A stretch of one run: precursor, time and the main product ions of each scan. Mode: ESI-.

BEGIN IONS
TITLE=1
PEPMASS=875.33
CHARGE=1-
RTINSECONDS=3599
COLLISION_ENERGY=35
727.78 100
828.81 75
710.05 21
668.21 9
625.64 5
810.27 2
END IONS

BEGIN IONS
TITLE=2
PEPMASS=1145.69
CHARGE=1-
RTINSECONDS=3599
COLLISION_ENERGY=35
1041.20 100
1099.23 33
1098.10 26
1081.49 24
1025.33 14
1100.15 14
1084.02 9
912.97 7
1113.12 7
1111.46 5
1125.75 5
1096.41 5
970.81 5
893.95 5
952.23 4
1053.27 4
1113.73 4
1127.58 4
END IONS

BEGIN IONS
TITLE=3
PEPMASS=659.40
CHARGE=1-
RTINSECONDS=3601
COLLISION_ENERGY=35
599.29 100
600.37 36
589.86 3
613.28 2
END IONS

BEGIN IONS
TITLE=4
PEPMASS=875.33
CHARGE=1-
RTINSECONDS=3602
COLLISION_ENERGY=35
727.84 100
828.72 71
710.01 21
668.25 9
828.08 9
625.63 4
728.90 2
END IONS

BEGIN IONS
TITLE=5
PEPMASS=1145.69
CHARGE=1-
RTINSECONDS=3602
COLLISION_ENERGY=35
1041.18 100
1099.06 48
1081.36 39
1098.37 27
1097.59 25
899.86 16
1083.00 13
729.23 10
1131.05 9
1111.41 7
1095.82 6
1007.25 6
1143.11 6
921.20 5
1126.25 5
1078.61 5
1016.38 5
1070.80 4
END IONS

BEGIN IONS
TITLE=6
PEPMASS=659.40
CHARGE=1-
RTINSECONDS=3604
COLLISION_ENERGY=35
599.31 100
600.29 29
589.95 4
END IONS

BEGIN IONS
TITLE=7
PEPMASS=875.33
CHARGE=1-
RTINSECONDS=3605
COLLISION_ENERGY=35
727.80 100
828.70 91
710.02 27
668.07 9
827.33 3
625.39 3
626.01 2
END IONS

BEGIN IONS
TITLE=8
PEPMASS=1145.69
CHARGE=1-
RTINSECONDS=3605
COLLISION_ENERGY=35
1041.17 100
1098.90 40
1081.71 17
1122.07 10
1099.85 9
1097.71 7
1048.42 5
1103.61 4
857.61 4
1107.99 4
605.05 4
1009.81 4
1141.23 4
1114.43 4
898.89 3
1125.35 3
580.11 3
1052.10 3
END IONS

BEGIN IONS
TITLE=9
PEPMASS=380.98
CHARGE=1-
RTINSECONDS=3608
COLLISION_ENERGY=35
381.05 100
302.09 81
118.88 33
264.97 27
169.02 23
303.04 19
335.84 13
230.98 11
266.06 5
181.01 5
336.66 5
334.14 4
304.22 3
345.90 3
362.59 2
315.49 2
311.21 2
338.27 2
END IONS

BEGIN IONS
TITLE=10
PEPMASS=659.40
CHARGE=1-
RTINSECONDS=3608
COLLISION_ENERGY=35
599.34 100
600.32 31
590.13 3
613.25 3
END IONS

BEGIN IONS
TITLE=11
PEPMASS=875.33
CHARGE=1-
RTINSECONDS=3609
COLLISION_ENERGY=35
727.86 100
828.71 82
709.96 23
668.02 9
827.14 5
625.89 4
829.52 2
END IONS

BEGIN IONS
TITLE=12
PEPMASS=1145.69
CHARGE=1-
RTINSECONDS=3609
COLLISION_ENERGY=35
1041.43 100
1098.61 44
1099.24 36
1081.53 26
1123.65 15
1040.82 15
768.88 12
906.52 11
996.86 10
854.34 10
1076.47 9
1007.41 9
852.38 9
923.44 8
1002.95 8
1096.51 7
870.75 7
925.14 6
END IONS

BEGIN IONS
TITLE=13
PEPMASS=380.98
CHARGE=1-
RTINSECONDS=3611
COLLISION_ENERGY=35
380.96 100
302.03 86
265.10 30
168.96 25
118.93 24
303.13 17
230.91 15
335.97 9
336.96 7
334.33 6
345.98 5
323.00 4
265.98 4
267.02 3
304.59 3
359.23 3
337.92 2
156.12 2
END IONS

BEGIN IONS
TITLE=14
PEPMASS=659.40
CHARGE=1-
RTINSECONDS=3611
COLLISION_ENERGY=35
599.32 100
600.33 39
613.37 3
590.05 3
591.79 2
END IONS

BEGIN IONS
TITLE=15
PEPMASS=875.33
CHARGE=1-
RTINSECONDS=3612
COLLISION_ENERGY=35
727.81 100
828.82 75
710.06 24
668.09 10
828.02 7
625.77 5
827.09 3
END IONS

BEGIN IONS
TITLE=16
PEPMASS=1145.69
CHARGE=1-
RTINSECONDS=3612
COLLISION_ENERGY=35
1041.18 100
1081.32 42
1098.39 36
1099.14 13
768.26 11
1026.39 10
527.61 9
1097.50 9
994.41 7
1128.13 7
1125.53 7
659.39 6
504.02 6
1087.10 5
985.09 5
988.58 4
802.18 4
1077.91 4
END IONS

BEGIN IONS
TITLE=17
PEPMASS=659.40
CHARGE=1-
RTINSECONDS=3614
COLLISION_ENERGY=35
599.30 100
600.34 34
589.92 2
613.18 2
END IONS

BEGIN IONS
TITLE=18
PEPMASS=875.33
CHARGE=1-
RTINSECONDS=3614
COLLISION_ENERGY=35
727.83 100
828.85 74
709.98 23
828.07 20
668.20 8
625.66 4
END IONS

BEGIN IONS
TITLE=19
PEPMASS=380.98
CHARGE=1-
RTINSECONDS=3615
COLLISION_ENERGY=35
302.00 100
380.95 76
265.02 42
168.98 28
118.97 15
230.97 10
336.85 6
266.16 6
323.02 5
302.83 5
335.01 5
313.13 4
267.13 3
335.87 3
304.13 3
362.79 3
295.17 3
END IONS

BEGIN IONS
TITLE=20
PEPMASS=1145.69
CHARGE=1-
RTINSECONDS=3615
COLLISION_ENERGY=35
1041.23 100
1081.42 53
1098.62 36
1100.18 13
1097.77 12
948.85 9
853.16 7
1059.35 7
999.39 7
746.31 7
1008.39 6
1004.07 6
1108.54 6
1045.50 5
1102.08 5
1124.05 4
606.88 4
912.98 4
END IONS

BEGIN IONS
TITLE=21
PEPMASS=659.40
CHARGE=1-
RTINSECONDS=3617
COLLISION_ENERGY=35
599.27 100
600.38 36
613.12 3
590.00 3
END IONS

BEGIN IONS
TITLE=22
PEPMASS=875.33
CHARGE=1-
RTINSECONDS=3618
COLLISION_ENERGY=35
727.80 100
828.79 73
709.98 23
828.04 14
668.15 11
727.11 7
625.71 5
END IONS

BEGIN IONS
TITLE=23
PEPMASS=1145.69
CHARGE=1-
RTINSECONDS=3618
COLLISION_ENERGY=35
1041.34 100
1098.99 46
1040.54 17
828.85 14
1081.20 13
1119.81 11
1098.09 11
1122.48 10
1062.49 8
909.65 7
991.05 6
1094.12 5
1008.50 5
969.89 4
887.21 4
924.19 4
1076.59 4
993.83 4
END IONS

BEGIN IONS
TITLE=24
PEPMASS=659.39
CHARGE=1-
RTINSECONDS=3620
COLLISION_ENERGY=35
599.31 100
600.36 32
613.03 4
589.88 2
591.85 2
END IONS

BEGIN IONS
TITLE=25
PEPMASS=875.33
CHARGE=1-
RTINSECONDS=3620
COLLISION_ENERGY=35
727.78 100
828.75 75
709.93 21
828.14 12
668.18 10
625.72 5
827.25 2
END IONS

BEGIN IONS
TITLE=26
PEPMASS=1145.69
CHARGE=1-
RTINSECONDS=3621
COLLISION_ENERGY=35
1041.21 100
1098.75 55
1081.46 15
768.53 9
853.08 7
1099.68 6
1080.09 6
641.17 5
1088.37 5
1087.66 5
1127.15 4
737.60 4
940.44 4
1109.40 4
1030.92 3
1078.11 3
736.78 3
924.74 3
END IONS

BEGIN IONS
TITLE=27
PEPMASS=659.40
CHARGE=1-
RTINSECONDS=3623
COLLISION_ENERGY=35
599.29 100
600.31 35
END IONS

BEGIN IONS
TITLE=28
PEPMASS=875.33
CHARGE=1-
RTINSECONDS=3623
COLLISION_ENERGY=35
727.78 100
828.72 80
709.86 22
668.02 12
625.78 6
827.36 3
728.60 2
END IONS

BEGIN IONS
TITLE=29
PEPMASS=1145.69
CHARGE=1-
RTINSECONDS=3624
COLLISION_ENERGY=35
1041.10 100
1099.25 40
1081.16 36
1098.58 14
1097.51 10
1128.28 8
1081.83 8
1075.54 8
1008.13 7
932.42 7
836.21 7
1109.21 6
926.71 4
728.67 4
992.83 4
812.60 4
1076.42 4
1053.15 4
END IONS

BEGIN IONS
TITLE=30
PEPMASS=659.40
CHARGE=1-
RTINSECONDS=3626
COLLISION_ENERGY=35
599.33 100
600.51 34
589.91 3
613.09 2
591.92 2
END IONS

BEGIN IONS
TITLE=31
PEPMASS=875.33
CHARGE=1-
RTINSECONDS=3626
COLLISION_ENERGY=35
727.81 100
828.81 76
709.99 21
828.10 13
668.13 9
625.86 4
END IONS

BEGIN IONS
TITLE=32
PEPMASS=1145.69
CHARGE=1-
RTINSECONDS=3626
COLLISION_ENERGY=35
1041.19 100
1081.28 67
1099.05 33
1097.77 23
1076.58 9
942.41 8
726.26 8
1059.56 7
1031.77 7
837.10 7
1098.41 7
890.58 6
1112.47 5
1007.81 5
1083.19 5
1077.54 5
980.03 4
704.53 4
END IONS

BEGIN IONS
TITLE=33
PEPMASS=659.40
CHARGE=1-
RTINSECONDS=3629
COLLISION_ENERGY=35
599.29 100
600.32 37
590.02 2
END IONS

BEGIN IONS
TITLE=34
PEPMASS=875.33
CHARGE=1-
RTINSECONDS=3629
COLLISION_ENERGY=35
727.78 100
828.84 69
710.01 20
828.22 14
668.09 10
625.89 4
827.02 2
END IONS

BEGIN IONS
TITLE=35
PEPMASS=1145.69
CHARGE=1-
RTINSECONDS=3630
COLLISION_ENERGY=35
1041.29 100
1098.67 26
1081.35 19
1040.64 16
1099.46 13
1021.70 7
1075.79 4
1093.61 4
648.63 4
992.47 4
1085.73 4
939.94 3
545.28 3
408.85 3
871.43 2
1082.67 2
528.88 2
919.89 2
END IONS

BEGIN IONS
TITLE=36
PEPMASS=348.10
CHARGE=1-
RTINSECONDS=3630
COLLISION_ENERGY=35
304.05 100
207.02 92
290.81 28
305.07 6
208.08 4
278.86 2
END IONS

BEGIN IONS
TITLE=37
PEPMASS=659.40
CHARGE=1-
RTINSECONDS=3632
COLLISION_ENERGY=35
599.30 100
600.40 29
END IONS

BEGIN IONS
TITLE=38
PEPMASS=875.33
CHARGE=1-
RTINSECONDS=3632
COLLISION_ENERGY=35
727.80 100
828.69 85
710.02 23
668.16 10
625.80 5
826.94 2
END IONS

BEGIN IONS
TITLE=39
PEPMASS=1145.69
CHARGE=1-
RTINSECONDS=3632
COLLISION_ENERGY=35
1041.17 100
1098.49 46
1081.40 18
1099.40 16
995.88 12
1078.86 8
1126.51 8
857.25 7
955.69 6
464.43 6
1053.27 6
815.26 6
1083.75 5
1041.85 4
462.29 3
1077.04 3
1040.02 2
910.23 2
END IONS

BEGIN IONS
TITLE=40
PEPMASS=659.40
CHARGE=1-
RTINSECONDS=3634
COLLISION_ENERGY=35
599.34 100
600.34 28
589.86 2
END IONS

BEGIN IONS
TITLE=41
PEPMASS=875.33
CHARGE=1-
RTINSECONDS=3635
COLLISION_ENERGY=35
727.79 100
828.79 73
710.01 24
827.97 10
668.11 9
625.83 5
END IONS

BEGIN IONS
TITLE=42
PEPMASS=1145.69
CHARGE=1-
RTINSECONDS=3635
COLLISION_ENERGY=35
1041.05 100
1099.00 60
1098.06 30
1081.32 29
838.26 20
857.41 20
1041.71 11
1127.67 8
680.91 8
982.62 7
938.87 7
1125.00 7
1009.27 7
1007.41 6
1099.89 6
896.61 5
1136.45 5
990.61 5
END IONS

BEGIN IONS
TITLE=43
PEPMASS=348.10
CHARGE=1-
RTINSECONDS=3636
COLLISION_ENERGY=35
304.05 100
206.96 97
290.89 28
305.11 6
208.05 4
278.96 3
END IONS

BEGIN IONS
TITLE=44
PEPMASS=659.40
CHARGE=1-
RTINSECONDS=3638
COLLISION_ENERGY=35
599.28 100
600.38 30
589.81 3
613.15 2
END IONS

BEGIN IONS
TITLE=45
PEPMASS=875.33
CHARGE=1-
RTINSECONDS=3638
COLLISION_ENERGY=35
727.82 100
828.76 84
709.94 21
668.21 11
828.15 9
625.83 4
827.27 3
END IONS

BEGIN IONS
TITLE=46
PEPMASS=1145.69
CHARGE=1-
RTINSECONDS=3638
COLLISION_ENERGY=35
1041.19 100
1099.22 74
1098.21 52
838.44 47
1097.22 38
837.56 36
1081.35 22
1054.43 20
1010.47 20
661.35 15
1125.38 14
609.03 13
1078.85 10
918.65 10
1128.83 10
917.65 9
836.48 9
462.77 8
END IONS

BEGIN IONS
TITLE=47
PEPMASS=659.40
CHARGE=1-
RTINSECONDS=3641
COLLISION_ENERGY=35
599.33 100
600.39 32
613.18 2
END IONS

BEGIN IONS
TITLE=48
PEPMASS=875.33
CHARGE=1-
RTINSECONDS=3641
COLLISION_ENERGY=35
727.85 100
828.64 84
710.01 21
668.17 10
625.83 3
END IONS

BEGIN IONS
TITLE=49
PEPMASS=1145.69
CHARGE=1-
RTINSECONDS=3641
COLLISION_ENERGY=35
1041.18 100
1098.91 64
838.30 43
1081.43 38
1125.34 34
1097.80 23
837.67 22
857.33 15
1041.85 14
1026.45 11
1100.32 10
1114.62 10
839.72 9
1101.30 8
1084.44 7
1083.84 7
1035.20 6
1077.16 6
END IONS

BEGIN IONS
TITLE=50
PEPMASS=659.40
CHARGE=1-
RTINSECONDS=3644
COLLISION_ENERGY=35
599.30 100
600.30 34
591.92 2
END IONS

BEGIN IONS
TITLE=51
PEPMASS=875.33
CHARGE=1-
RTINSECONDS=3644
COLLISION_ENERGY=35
727.76 100
828.81 73
710.11 23
828.19 14
668.16 9
625.79 5
END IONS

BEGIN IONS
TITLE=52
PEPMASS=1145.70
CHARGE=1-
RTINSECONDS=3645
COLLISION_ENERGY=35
1041.26 100
838.41 38
836.45 36
1040.66 28
1125.40 27
1081.43 26
1098.96 24
1098.11 23
857.24 21
1126.22 16
837.46 14
1097.30 12
1014.47 11
839.13 10
691.98 10
967.32 9
1064.64 9
998.52 7
END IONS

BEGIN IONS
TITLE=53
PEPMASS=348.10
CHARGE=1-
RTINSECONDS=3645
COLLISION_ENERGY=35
304.00 100
207.00 94
290.84 27
305.14 8
208.07 4
278.80 2
END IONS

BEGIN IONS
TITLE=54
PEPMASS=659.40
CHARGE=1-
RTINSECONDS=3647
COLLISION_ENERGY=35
599.30 100
600.31 36
591.86 2
613.20 2
589.99 2
END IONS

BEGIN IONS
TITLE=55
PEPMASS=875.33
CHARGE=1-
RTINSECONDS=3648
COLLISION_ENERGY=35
727.81 100
828.77 89
710.10 29
668.20 12
828.12 6
827.48 5
625.84 5
END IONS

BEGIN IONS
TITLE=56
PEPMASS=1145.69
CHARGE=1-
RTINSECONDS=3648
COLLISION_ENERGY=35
1041.28 100
1099.27 42
1098.30 37
837.33 26
1081.72 13
768.59 11
838.40 10
1007.17 9
1096.97 7
1100.97 7
904.26 6
1052.66 6
857.35 5
839.28 5
836.40 4
782.41 4
988.07 4
871.60 3
END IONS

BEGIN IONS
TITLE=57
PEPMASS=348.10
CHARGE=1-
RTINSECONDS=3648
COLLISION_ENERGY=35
303.99 100
206.99 98
290.83 31
304.95 10
208.09 4
278.79 3
END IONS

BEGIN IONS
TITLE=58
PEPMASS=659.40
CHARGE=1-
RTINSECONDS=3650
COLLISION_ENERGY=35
599.32 100
600.31 35
589.76 2
END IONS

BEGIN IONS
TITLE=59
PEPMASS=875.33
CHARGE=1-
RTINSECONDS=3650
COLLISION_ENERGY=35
727.77 100
828.79 75
709.99 23
827.96 10
668.17 10
625.78 5
END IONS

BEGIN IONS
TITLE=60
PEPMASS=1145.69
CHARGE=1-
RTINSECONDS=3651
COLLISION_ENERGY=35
1041.10 100
1098.99 60
1098.13 13
1114.88 7
1125.09 7
1041.72 7
1081.38 7
837.56 5
1023.40 5
732.32 5
821.03 4
1126.78 4
816.05 3
996.90 3
1066.73 3
943.42 3
857.30 3
835.92 3
END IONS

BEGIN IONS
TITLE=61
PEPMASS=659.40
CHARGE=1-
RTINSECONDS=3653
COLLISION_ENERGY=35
599.27 100
600.30 32
613.48 3
589.88 3
591.98 2
END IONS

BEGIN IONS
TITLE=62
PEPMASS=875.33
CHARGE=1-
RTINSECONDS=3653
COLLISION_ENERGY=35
727.90 100
828.71 86
709.95 27
727.28 15
668.08 11
625.63 5
826.92 2
END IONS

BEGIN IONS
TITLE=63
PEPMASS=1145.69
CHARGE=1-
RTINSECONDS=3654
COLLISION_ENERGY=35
1040.98 100
1098.79 72
1081.53 31
1075.58 13
1099.66 13
953.71 12
1120.78 10
528.72 10
812.35 10
1078.10 9
1009.55 9
1008.39 8
1122.00 8
1041.66 8
836.60 8
993.78 7
644.71 7
1113.50 6
END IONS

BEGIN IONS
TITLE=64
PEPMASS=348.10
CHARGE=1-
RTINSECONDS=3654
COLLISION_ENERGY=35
206.95 100
304.02 97
290.96 32
305.04 9
207.97 5
278.96 2
END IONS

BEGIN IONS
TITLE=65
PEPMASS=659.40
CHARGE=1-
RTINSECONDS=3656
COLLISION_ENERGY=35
599.28 100
600.39 35
589.91 4
592.00 2
END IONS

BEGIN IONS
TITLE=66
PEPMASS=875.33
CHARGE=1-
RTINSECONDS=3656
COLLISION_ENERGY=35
727.82 100
828.90 72
710.06 23
828.14 14
668.18 9
625.70 4
END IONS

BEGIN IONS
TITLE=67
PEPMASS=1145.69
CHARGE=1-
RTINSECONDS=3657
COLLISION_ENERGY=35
1041.28 100
1081.47 47
1098.89 40
1097.76 23
836.44 17
1121.69 14
1096.79 13
1125.73 12
1007.15 9
1127.08 9
1078.07 7
1124.88 6
1039.91 6
837.78 6
952.94 6
917.09 5
1053.39 4
1044.13 4
END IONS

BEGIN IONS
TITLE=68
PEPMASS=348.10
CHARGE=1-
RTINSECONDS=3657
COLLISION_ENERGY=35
304.02 100
206.99 96
290.77 31
305.09 8
208.14 4
278.82 2
END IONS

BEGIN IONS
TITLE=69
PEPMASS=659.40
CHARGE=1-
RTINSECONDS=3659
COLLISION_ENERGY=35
599.30 100
600.29 40
589.87 3
END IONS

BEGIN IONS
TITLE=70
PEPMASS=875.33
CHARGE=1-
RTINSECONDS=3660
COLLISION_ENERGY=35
727.89 100
828.82 83
710.00 26
727.29 16
668.16 11
828.18 10
625.83 6
END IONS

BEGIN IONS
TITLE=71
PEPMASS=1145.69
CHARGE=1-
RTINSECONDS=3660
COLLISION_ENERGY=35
1041.38 100
1098.96 36
1098.21 22
1057.37 18
1081.56 17
681.10 9
923.36 8
1075.93 8
757.22 8
837.59 7
869.86 7
1125.07 5
1052.64 5
1077.59 5
835.08 5
956.40 5
1100.36 5
1126.45 5
END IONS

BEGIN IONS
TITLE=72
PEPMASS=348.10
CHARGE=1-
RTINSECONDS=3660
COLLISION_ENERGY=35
303.99 100
206.99 93
290.94 29
305.10 6
207.97 4
278.95 3
END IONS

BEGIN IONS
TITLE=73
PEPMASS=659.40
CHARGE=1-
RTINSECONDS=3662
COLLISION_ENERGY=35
599.33 100
600.38 30
589.71 3
611.36 2
END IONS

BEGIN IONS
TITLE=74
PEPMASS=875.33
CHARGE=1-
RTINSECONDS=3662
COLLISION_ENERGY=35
727.82 100
828.74 82
709.96 26
668.14 10
625.83 4
827.30 3
END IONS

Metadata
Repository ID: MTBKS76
